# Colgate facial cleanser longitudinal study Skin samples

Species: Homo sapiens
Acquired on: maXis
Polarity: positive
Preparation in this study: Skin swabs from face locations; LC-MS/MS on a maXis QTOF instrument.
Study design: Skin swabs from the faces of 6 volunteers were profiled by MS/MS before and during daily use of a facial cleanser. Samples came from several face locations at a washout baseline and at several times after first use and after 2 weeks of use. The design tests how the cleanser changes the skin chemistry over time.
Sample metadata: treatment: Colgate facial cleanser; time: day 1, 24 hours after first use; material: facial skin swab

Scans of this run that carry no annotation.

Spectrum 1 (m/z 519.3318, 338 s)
strong (>30%): 184.077 203.101 221.151 275.119 293.107 503.333 517.280 517.325
medium (5-30%): 165.129 196.097 265.184 365.241 403.245 421.220 466.315 482.307 496.162 516.373

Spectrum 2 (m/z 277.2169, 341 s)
strong (>30%): 107.070 109.061 109.101 121.096 123.080 125.099 135.123 159.118 163.147 174.131 175.109 177.126 193.096 193.156 207.132
medium (5-30%): 233.132

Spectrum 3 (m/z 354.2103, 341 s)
strong (>30%): 91.050 105.065 111.078 119.079 154.059 185.123 199.044 200.163 211.085 244.216 261.226 264.245 283.190 289.177 313.191 314.175 331.200 332.200

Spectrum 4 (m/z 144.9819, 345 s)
strong (>30%): 121.965 144.980
medium (5-30%): 115.259
weak (<5%): 104.247

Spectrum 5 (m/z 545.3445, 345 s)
strong (>30%): 90.053 272.224
medium (5-30%): 91.060 118.087 125.061 147.105 191.147 245.229 273.223 328.230 352.211 365.276 374.250 429.268 468.283 527.328 543.342 543.372

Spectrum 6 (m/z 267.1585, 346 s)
strong (>30%): 85.066 98.984 119.084 167.125 179.142 205.199 233.191 249.141 249.212
medium (5-30%): 166.133 251.198

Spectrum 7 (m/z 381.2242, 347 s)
strong (>30%): 381.222
medium (5-30%): 99.041 141.969 159.114 173.126 183.095 207.145 229.199 245.086 257.119 262.051 263.155 268.212 283.150 361.230 363.272 365.227 379.244

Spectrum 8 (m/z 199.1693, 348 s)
strong (>30%): 163.150 181.161 199.173
medium (5-30%): 107.084 109.100 111.079 123.116 125.097 177.955 182.165

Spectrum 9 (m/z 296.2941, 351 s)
strong (>30%): 296.297
medium (5-30%): 109.105 110.109 119.088 149.137 156.135 172.082 193.196 211.126 212.031 215.144 255.232 277.216 279.199 279.246 293.194
weak (<5%): 191.172 277.246

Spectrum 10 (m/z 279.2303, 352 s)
strong (>30%): 123.114 279.228
medium (5-30%): 81.069 95.087 105.075 109.062 122.107 123.079 175.112 191.129 195.141 209.148 215.019 235.202 237.186 255.147 261.217

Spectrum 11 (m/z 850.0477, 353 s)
strong (>30%): 807.996
medium (5-30%): 112.084 184.073 246.927 319.928 377.191 453.982 543.962 563.960 615.426 635.987 675.986 809.003 810.030 847.506
weak (<5%): 288.187 324.935 449.294

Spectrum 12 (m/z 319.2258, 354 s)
strong (>30%): 319.222
medium (5-30%): 99.046 109.094 175.102 189.160 222.192 245.199 273.188 274.195 285.222 299.197 300.199 301.208 301.244 303.193 317.216
weak (<5%): 152.815 171.141

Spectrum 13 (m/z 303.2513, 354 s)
strong (>30%): 95.086 107.072 109.100 149.098 157.113 163.147 193.191 203.086 203.173 221.189 228.070 245.174 254.286 259.183 269.219 273.208 293.216 301.183

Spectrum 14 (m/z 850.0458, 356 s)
strong (>30%): 808.000
medium (5-30%): 184.070 245.940 248.913 293.179 299.924 326.227 328.960 341.261 364.246 409.007 451.944 544.941 563.966 675.985 809.007 850.043
weak (<5%): 223.130

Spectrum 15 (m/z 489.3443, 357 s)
strong (>30%): 93.070 117.067 123.086 123.120 131.084 143.112 180.110 189.164 205.162 207.185 235.148 239.139 253.121 291.174 357.174 451.318 470.271 486.286

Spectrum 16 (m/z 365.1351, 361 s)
strong (>30%): 363.218 365.138
medium (5-30%): 89.065 93.070 133.086 151.104 171.062 177.159 178.121 181.123 215.140 237.119 278.177 300.178 327.188 331.218 363.251 363.303

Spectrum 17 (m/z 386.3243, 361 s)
strong (>30%): 386.330
medium (5-30%): 93.070 99.079 139.076 145.052 171.111 173.127 177.121 212.128 225.166 245.132 249.096 254.192 255.234 327.249 349.273 368.316 384.292

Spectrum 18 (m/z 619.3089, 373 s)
strong (>30%): 619.307
medium (5-30%): 499.360 539.413
weak (<5%): 133.083 239.095 247.207 291.234 302.181 317.200 321.240 365.135 405.246 451.228 477.990 500.359 540.427 617.359 617.417

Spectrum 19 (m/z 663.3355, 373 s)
strong (>30%): 663.333
medium (5-30%): 365.134 366.143 543.387
weak (<5%): 265.102 295.219 317.216 363.243 367.138 368.142 369.249 544.384 545.383 559.384 584.437 603.362 661.396 661.422

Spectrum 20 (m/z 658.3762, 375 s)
strong (>30%): 561.390 562.396
medium (5-30%): 277.096 287.172 317.202 335.193 358.170 365.141 449.303 467.314 563.394
weak (<5%): 149.058 233.160 303.173 391.214 555.282 581.305 624.421

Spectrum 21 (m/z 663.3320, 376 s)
strong (>30%): 663.331
medium (5-30%): 543.380 661.388
weak (<5%): 133.086 168.107 177.111 221.134 225.096 239.182 315.177 415.261 491.308 495.385 544.381 545.381 583.433 584.447 661.445

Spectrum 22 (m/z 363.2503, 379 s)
strong (>30%): 363.247
medium (5-30%): 97.099 99.081 112.076 112.122 123.076 125.098 163.143 189.163 195.124 201.160 211.111 227.198 253.191 264.256 289.217 345.279 347.267

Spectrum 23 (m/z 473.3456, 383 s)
strong (>30%): 473.340
medium (5-30%): 176.115 323.224 455.344 471.403
weak (<5%): 105.075 133.087 135.114 149.058 232.108 237.161 291.196 317.242 363.295 409.331 454.357 470.373 471.344

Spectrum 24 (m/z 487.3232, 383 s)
strong (>30%): 487.328
medium (5-30%): 91.056 95.046 97.064 99.079 121.100 127.072 173.130 175.120 182.119 240.093 272.233 287.153 299.277 308.269 469.330 485.292 485.318

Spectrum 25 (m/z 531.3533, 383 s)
strong (>30%): 529.357 531.357
medium (5-30%): 135.079 161.131 169.107 171.096 195.181 208.172 221.135 243.175 263.203 269.160 273.179 282.198 283.262 287.208 412.329 528.333

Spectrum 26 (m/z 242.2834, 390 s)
strong (>30%): 242.286
medium (5-30%): 137.139 149.132 161.132 163.149 167.143 195.141 207.142

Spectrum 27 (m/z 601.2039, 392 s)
strong (>30%): 601.204
medium (5-30%): 233.081 363.243 381.094 479.173
weak (<5%): 117.095 125.091 195.113 234.084 235.086 281.144 316.290 365.243 382.113 552.388 599.315 599.394 599.442

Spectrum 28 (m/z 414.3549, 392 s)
strong (>30%): 414.351
medium (5-30%): 85.025 97.102 101.060 119.087 134.109 141.094 149.135 171.120 173.113 202.151 204.173 209.129 252.246 344.185 366.399 397.289 403.220

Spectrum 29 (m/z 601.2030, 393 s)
strong (>30%): 601.198
medium (5-30%): 233.077 381.096 479.161
weak (<5%): 109.062 123.119 163.077 177.093 283.269 377.322 382.097 453.316 475.294 480.163 519.293 598.518 599.354 599.426

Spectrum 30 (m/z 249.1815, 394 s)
strong (>30%): 249.179
medium (5-30%): 139.111 148.034 166.115 203.124 207.145 245.100
weak (<5%): 94.132

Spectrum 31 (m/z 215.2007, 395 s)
strong (>30%): 215.202
medium (5-30%): 93.066 97.067 101.056 111.109 115.072 155.108 161.135

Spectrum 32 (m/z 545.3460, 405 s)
strong (>30%): 329.213 545.341
medium (5-30%): 128.881 173.134 177.122 187.146 189.109 191.098 259.148 260.132 291.115 291.195 330.212 372.227 387.247 429.261 487.333 543.318

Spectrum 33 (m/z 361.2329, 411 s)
strong (>30%): 361.233
medium (5-30%): 91.051 95.084 117.053 147.115 151.096 171.143 179.176 194.119 233.194 257.221 265.206 359.307
weak (<5%): 230.206 303.214 335.281 345.243 359.238

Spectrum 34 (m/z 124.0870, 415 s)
strong (>30%): 124.086
medium (5-30%): 84.962

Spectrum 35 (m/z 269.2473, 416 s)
strong (>30%): 95.087 97.101 227.203 229.220 237.219 267.167 269.250
medium (5-30%): 130.127 135.115 157.133 167.141 177.162 193.198 199.174 219.210 233.235 248.222 251.231

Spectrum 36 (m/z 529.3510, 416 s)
strong (>30%): 527.403 529.352
medium (5-30%): 97.101 135.118 137.095 177.107 187.111 303.132 319.218 330.209 339.188 341.298 363.208 387.270 413.267 414.277 431.281 526.448

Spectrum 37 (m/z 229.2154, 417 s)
strong (>30%): 229.213
medium (5-30%): 95.083 103.076 107.089 109.063 117.084 123.119 139.108 157.100 167.178 173.150 209.197

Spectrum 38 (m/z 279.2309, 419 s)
strong (>30%): 95.086 121.103 135.116 149.098 163.138 165.158 168.107 169.013 175.150 195.136 223.168 235.207 243.215 261.223 262.186 263.238
medium (5-30%): 199.171

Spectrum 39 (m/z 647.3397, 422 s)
strong (>30%): 647.341
medium (5-30%): 527.396
weak (<5%): 181.128 239.089 263.138 265.104 289.153 332.221 338.095 338.226 347.260 470.344 528.395 567.381 567.440 568.449 580.351 645.397

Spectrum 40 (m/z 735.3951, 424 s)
strong (>30%): 735.392
medium (5-30%): 615.440 616.446
weak (<5%): 143.101 195.065 239.085 249.108 327.214 401.187 419.245 435.231 439.337 488.340 634.455 655.497 656.484 661.385 733.441

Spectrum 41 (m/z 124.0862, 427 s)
strong (>30%): 124.087
medium (5-30%): 84.043

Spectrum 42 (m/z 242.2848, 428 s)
strong (>30%): 242.285
medium (5-30%): 173.141

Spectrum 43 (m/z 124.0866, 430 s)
strong (>30%): 124.085
medium (5-30%): 123.114 124.034

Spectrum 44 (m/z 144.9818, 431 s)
strong (>30%): 121.965 144.983
medium (5-30%): 103.954 131.959
weak (<5%): 133.919

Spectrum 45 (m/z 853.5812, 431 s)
strong (>30%): 853.583
weak (<5%): 240.131 248.923 465.318 479.343 515.365 529.271 531.287 675.985 807.990 808.989 837.553 849.629 850.039 850.627 851.045 851.574 851.602

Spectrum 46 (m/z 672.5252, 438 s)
strong (>30%): 345.239 672.533
medium (5-30%): 89.063 177.112 346.244 347.256 611.478 612.474 655.502
weak (<5%): 133.087 175.095 250.095 257.154 344.289 350.276 384.197 656.503 669.420

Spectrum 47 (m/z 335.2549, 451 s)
strong (>30%): 335.254
medium (5-30%): 180.115 252.182 333.242 333.278
weak (<5%): 173.136 247.210 292.233 317.157 325.197 333.160

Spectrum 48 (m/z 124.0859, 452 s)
strong (>30%): 124.087
medium (5-30%): 123.964
weak (<5%): 124.155

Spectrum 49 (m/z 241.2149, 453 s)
strong (>30%): 191.180 209.191 241.213
medium (5-30%): 91.052 95.087 97.102 109.103 110.106 111.080 111.113 121.104 123.115 125.095 137.130 139.115 177.169 191.201 210.197

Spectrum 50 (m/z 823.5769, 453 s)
strong (>30%): 823.575
medium (5-30%): 821.551
weak (<5%): 124.089 167.106 175.101 271.165 348.262 369.222 411.371 425.303 497.339 513.284 555.413 633.520 820.534 820.620 821.624 822.028

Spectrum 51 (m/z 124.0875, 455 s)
strong (>30%): 124.086
medium (5-30%): 123.089 124.043
weak (<5%): 123.967

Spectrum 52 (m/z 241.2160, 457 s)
strong (>30%): 97.095 101.102 109.099 110.104 125.097 131.087 153.092 200.203 210.191 222.227
medium (5-30%): 99.095

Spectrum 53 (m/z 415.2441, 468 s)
strong (>30%): 415.243
medium (5-30%): 97.064
weak (<5%): 115.074 121.097 133.085 163.145 203.189 204.184 236.123 248.165 267.262 281.140 316.299 379.345 381.340 413.180 413.262 413.330

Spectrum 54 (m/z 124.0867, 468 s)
strong (>30%): 123.963 124.086
medium (5-30%): 123.113
weak (<5%): 124.009

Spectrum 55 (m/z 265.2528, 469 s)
strong (>30%): 265.257
medium (5-30%): 97.107 135.115 137.136 150.134 151.150 167.109 177.163 247.246
weak (<5%): 164.151 207.220

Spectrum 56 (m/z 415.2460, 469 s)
strong (>30%): 413.309 415.245
medium (5-30%): 97.063 98.066 115.072 158.085 191.139 203.143 205.199 229.192 268.260 270.191 309.277 354.332 380.239 397.319 399.206 413.369

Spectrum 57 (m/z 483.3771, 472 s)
strong (>30%): 481.361 483.374
medium (5-30%): 189.086 189.144 192.105 193.082 199.144 480.378
weak (<5%): 110.070 151.074 163.148 173.113 225.110 228.099 245.143 293.163 298.240 449.301

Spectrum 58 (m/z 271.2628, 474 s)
strong (>30%): 271.260
medium (5-30%): 85.096 103.077 117.089 163.148 187.166 195.175 215.192 234.225 251.232

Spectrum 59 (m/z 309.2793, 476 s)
strong (>30%): 95.085 97.101 109.102 111.117 139.147 161.131 163.147 175.148 225.190 227.204 245.231 263.237 273.258 291.267 309.282
medium (5-30%): 209.194 221.131 235.208

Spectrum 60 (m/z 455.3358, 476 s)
strong (>30%): 455.330
medium (5-30%): 93.068 109.107 135.114 156.106 171.064 173.153 191.181 215.138 233.182 269.261 359.194 387.269 395.366 438.346 439.347 440.364 453.352

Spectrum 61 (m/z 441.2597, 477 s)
strong (>30%): 441.257
weak (<5%): 149.128 155.066 167.108 173.086 190.161 193.192 195.178 203.183 213.157 229.156 259.252 355.302 393.331 396.381 420.352 423.368 439.320

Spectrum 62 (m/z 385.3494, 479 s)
strong (>30%): 149.134 173.135 245.223 367.335 369.404 383.279 385.352
medium (5-30%): 107.087 139.117 157.109 159.115 178.128 191.187 245.240 338.341 368.323 368.386 383.316

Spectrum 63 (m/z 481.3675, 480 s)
strong (>30%): 463.398 479.367 481.366
medium (5-30%): 123.115 125.061 183.107 193.083 205.115 224.130 234.161 239.143 303.306 323.285 402.226 443.345 450.340 461.224 464.409

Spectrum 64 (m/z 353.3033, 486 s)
strong (>30%): 331.301 353.299
medium (5-30%): 93.040 95.084 97.103 121.072 121.107 193.113 197.072 217.161 227.063 297.143 307.268 313.292 332.300 332.330 349.323 351.204

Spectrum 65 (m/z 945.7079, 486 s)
strong (>30%): 115.113 173.152 231.197
medium (5-30%): 116.116 117.088 174.156 175.131 191.165 232.200 249.205 289.236 290.248 307.246 347.278 423.325 943.652 943.700 945.696

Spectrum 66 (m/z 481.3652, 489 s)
strong (>30%): 481.362
medium (5-30%): 82.079 117.092 165.087 167.114 173.150 175.145 209.117 216.151 231.206 233.193 281.245 301.141 371.237 438.364 465.354 479.342 479.385

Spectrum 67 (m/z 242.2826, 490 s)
strong (>30%): 242.286
medium (5-30%): 83.050 100.116 107.086 145.100 146.100 200.200 209.159

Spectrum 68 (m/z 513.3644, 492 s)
strong (>30%): 513.367
medium (5-30%): 101.057 113.061 123.042 130.086 155.111 173.156 176.139 187.096 213.120 241.118 251.046 255.229 268.271 297.215 298.227 356.265 511.355

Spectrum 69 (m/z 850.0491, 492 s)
strong (>30%): 808.004 850.045
medium (5-30%): 175.128 220.918 222.083 283.290 372.022 451.951 543.961 565.388 675.981 693.981 695.984 809.001 810.007 847.524 847.552 847.647

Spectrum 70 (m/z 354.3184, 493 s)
strong (>30%): 331.296 332.315 354.322
medium (5-30%): 99.057 131.082 237.106 257.240 275.276 309.288 313.289 335.345 336.334 337.188 339.324 342.073 342.316 349.312 352.227

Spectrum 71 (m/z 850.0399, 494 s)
strong (>30%): 808.005
medium (5-30%): 153.092 175.986 219.139 254.971 267.236 299.927 349.208 372.994 375.221 435.337 454.335 471.942 521.961 676.007 809.002 847.546 847.601

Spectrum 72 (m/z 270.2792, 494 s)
strong (>30%): 270.281
medium (5-30%): 111.080 253.225
weak (<5%): 111.115 171.143 189.166 254.190

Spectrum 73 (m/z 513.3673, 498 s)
strong (>30%): 115.112 173.154 175.132
medium (5-30%): 81.032 117.091 174.159 231.192 257.251 289.234 311.219 347.285 349.266 369.264 371.237 387.267 427.302 429.293 513.365

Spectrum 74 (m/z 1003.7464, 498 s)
strong (>30%): 115.111 173.153 231.195
medium (5-30%): 101.094 115.078 117.092 174.157 175.134 191.161 233.174 249.205 289.236 291.215 307.247 347.274 365.293 405.315 1003.750
